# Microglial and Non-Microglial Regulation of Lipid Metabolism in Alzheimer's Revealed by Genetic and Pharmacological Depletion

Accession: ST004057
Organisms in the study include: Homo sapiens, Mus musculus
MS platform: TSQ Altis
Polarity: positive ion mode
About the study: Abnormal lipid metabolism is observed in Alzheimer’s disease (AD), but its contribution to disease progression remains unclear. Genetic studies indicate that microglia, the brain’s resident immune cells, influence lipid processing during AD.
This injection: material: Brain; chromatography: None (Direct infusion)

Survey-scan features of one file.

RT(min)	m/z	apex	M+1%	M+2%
5.47	903.9	3.0e5	-	-
5.47	846.8	2.8e5	-	-
5.47	993.3	2.3e5	-	-
5.47	922.1	2.2e5	-	-
5.48	982.3	2.6e5	-	-
5.48	985.7	2.5e5	-	-
5.50	901.9	3.1e5	-	-
5.50	913.8	3.0e5	-	-
5.50	603.1	2.6e5	-	-
5.50	875.8	2.5e5	-	-
5.50	937.1	2.4e5	-	-
5.50	978.9	2.4e5	-	-
5.50	992.0	2.1e5	-	-
5.51	777.9	2.7e5	-	-
5.51	658.3	2.6e5	-	-
5.51	720.6	2.5e5	-	-
5.51	992.9	2.3e5	-	-
5.52	962.0	2.8e5	-	-
5.52	660.6	2.6e5	-	-
5.52	954.9	2.3e5	-	-
5.54	981.4	3.1e5	-	-
5.54	672.4	2.8e5	-	-
5.54	648.1	2.6e5	-	-
5.54	656.4	2.6e5	-	-
5.54	718.0	2.4e5	-	-
5.54	969.1	2.1e5	-	-
5.54	880.2	2.1e5	-	-
5.55	991.6	2.0e5	-	-
5.56	729.6	2.9e5	-	-
5.56	622.8	2.3e5	-	-
5.56	704.0	2.3e5	-	-
5.56	924.8	1.8e5	-	-
5.56	959.0	1.6e5	-	-
5.58	883.9	2.6e5	-	-
5.58	983.1	2.1e5	-	-
5.59	643.1	2.9e5	-	-
5.59	955.8	2.3e5	-	-
5.59	977.9	2.0e5	-	-
5.60	918.9	2.3e5	-	-
5.60	966.9	1.9e5	-	-
5.60	632.9	1.6e5	-	-
5.62	645.1	3.1e5	-	-
5.62	731.1	3.0e5	-	-
5.62	728.7	3.0e5	-	-
5.62	727.1	3.0e5	-	-
5.62	608.1	2.9e5	-	-
5.62	925.5	2.5e5	-	-
5.62	623.7	2.4e5	-	-
5.62	671.9	2.4e5	-	-
5.62	982.6	2.4e5	-	-
5.63	872.1	3.2e5	-	-
5.63	873.0	3.0e5	-	-
5.63	702.3	2.8e5	-	-
5.63	639.6	2.8e5	-	-
5.63	622.4	2.7e5	-	-
5.63	716.2	2.6e5	-	-
5.63	703.0	2.6e5	-	-
5.63	955.4	2.5e5	-	-
5.63	635.6	2.5e5	-	-
5.63	627.5	2.3e5	-	-
5.63	877.8	2.3e5	-	-
5.63	612.0	2.1e5	-	-
5.64	662.0	3.1e5	-	-
5.64	942.9	3.1e5	-	-
5.64	994.5	2.7e5	-	-
5.64	980.9	2.5e5	-	-
5.64	675.8	2.3e5	-	-
5.64	628.9	2.2e5	-	-
5.64	976.9	2.2e5	-	-
5.66	608.9	3.1e5	-	-
5.66	664.8	2.9e5	-	-
5.66	663.8	2.5e5	-	-
5.67	912.1	3.2e5	-	-
5.67	629.9	3.0e5	-	-
5.67	892.9	3.0e5	-	-
5.67	707.1	3.0e5	-	-
5.67	975.1	2.6e5	-	-
5.67	720.2	2.2e5	-	-
5.67	989.0	2.2e5	-	-
5.68	819.3	3.2e5	-	-
5.68	601.7	3.1e5	-	-
5.68	911.1	2.8e5	-	-
5.68	613.7	2.4e5	-	-
5.68	844.0	1.9e5	-	-
5.70	685.0	3.3e5	-	-
5.70	655.0	3.1e5	-	-
5.70	705.0	3.0e5	-	-
5.70	661.1	2.8e5	-	-
5.70	641.1	2.3e5	-	-
5.71	624.3	3.2e5	-	-
5.71	641.8	3.1e5	-	-
5.71	996.9	2.9e5	-	-
5.71	628.2	2.5e5	-	-
5.71	984.1	2.1e5	-	-
5.72	824.9	3.0e5	-	-
5.72	688.7	2.9e5	-	-
5.74	991.0	2.6e5	-	-
5.74	660.1	2.2e5	-	-
5.75	620.0	2.9e5	-	-
5.75	671.2	2.8e5	-	-
5.75	970.7	2.7e5	-	-
5.75	624.5	2.6e5	-	-
5.75	967.8	2.6e5	-	-
5.76	644.7	3.3e5	-	-
5.76	732.3	3.0e5	-	-
5.76	613.3	2.8e5	-	-
5.76	969.5	2.5e5	-	-
5.76	634.6	2.4e5	-	-
5.78	888.2	2.8e5	-	-
5.78	965.8	2.7e5	-	-
5.78	614.3	2.5e5	-	-
5.78	684.0	2.1e5	-	-
5.79	608.5	3.3e5	-	-
5.79	881.9	3.0e5	-	-
5.79	611.6	2.9e5	-	-
5.79	717.9	2.9e5	-	-
5.79	644.4	2.7e5	-	-
5.79	610.8	2.5e5	-	-
5.79	673.5	2.1e5	-	-
5.79	959.2	2.1e5	-	-
5.80	895.2	3.2e5	-	-
5.80	731.1	3.1e5	-	-
5.80	956.5	3.0e5	-	-
5.80	867.0	2.9e5	-	-
5.80	874.1	2.6e5	-	-
5.80	953.0	2.6e5	-	-
5.80	672.6	2.4e5	-	-
5.82	904.0	2.9e5	54	-
5.82	648.1	2.7e5	-	-
5.82	676.4	2.6e5	-	-
5.82	942.0	2.6e5	-	-
5.82	906.1	2.2e5	-	-
5.82	845.7	2.1e5	-	-
5.83	853.1	2.8e5	-	-
5.83	937.1	2.8e5	-	-
5.83	929.0	2.8e5	-	-
5.85	674.7	3.1e5	-	-
5.85	610.3	3.1e5	-	-
5.85	726.9	2.8e5	-	-
5.85	979.3	2.7e5	-	-
5.85	912.1	2.6e5	-	-
5.85	729.2	2.6e5	-	-
5.86	620.8	3.2e5	-	-
5.86	983.8	2.8e5	-	-
5.86	964.1	2.6e5	-	-
5.86	919.6	2.4e5	-	-
5.86	970.4	2.1e5	-	-
5.87	635.7	2.9e5	-	-
5.87	854.0	2.7e5	-	-
5.87	638.1	2.4e5	-	-
5.87	992.0	2.2e5	-	-
5.87	986.1	2.2e5	-	-
5.89	964.7	3.1e5	-	-
5.89	600.9	3.0e5	-	-
5.89	649.5	2.7e5	-	-
5.89	971.8	2.7e5	-	-
5.90	951.7	2.8e5	-	-
5.90	933.6	2.8e5	-	-
5.90	925.8	2.6e5	-	-
5.91	861.2	3.3e5	-	-
5.91	658.5	2.9e5	-	-
5.91	996.2	2.8e5	-	-
5.91	717.3	2.8e5	-	-
5.91	617.2	2.8e5	-	-
5.91	706.9	2.7e5	-	-
5.91	719.9	2.6e5	-	-
5.91	991.4	2.6e5	-	-
5.91	713.6	2.5e5	-	-
5.93	984.3	3.1e5	89	-
5.93	633.8	3.0e5	-	-
5.93	628.4	2.8e5	-	-
5.93	956.0	2.5e5	-	-
5.93	620.5	2.4e5	-	-
5.93	981.0	2.1e5	-	-
5.94	629.0	2.6e5	-	-
5.94	917.1	2.4e5	-	-
5.94	874.9	1.9e5	-	-
5.95	994.3	2.4e5	-	-
5.97	616.6	3.1e5	-	-
5.97	919.4	2.6e5	-	-
5.97	673.8	2.0e5	-	-
5.97	699.7	1.7e5	-	-
5.98	687.2	3.3e5	-	-
5.98	974.2	2.7e5	-	-
5.98	677.0	2.4e5	-	-
5.98	659.9	2.3e5	-	-
6.01	646.8	3.0e5	-	-
6.01	959.0	2.8e5	-	-
6.01	612.6	2.6e5	-	-
6.01	972.9	2.4e5	-	-
6.02	702.6	3.1e5	-	-
6.02	637.9	3.1e5	-	-
6.02	879.6	2.6e5	-	-
6.02	608.8	2.5e5	-	-
6.03	891.2	3.3e5	67	-
6.03	733.4	3.1e5	-	-
6.03	903.8	2.8e5	-	-
6.03	708.9	2.6e5	-	-
6.03	900.1	2.6e5	-	-
6.03	689.8	2.3e5	-	-
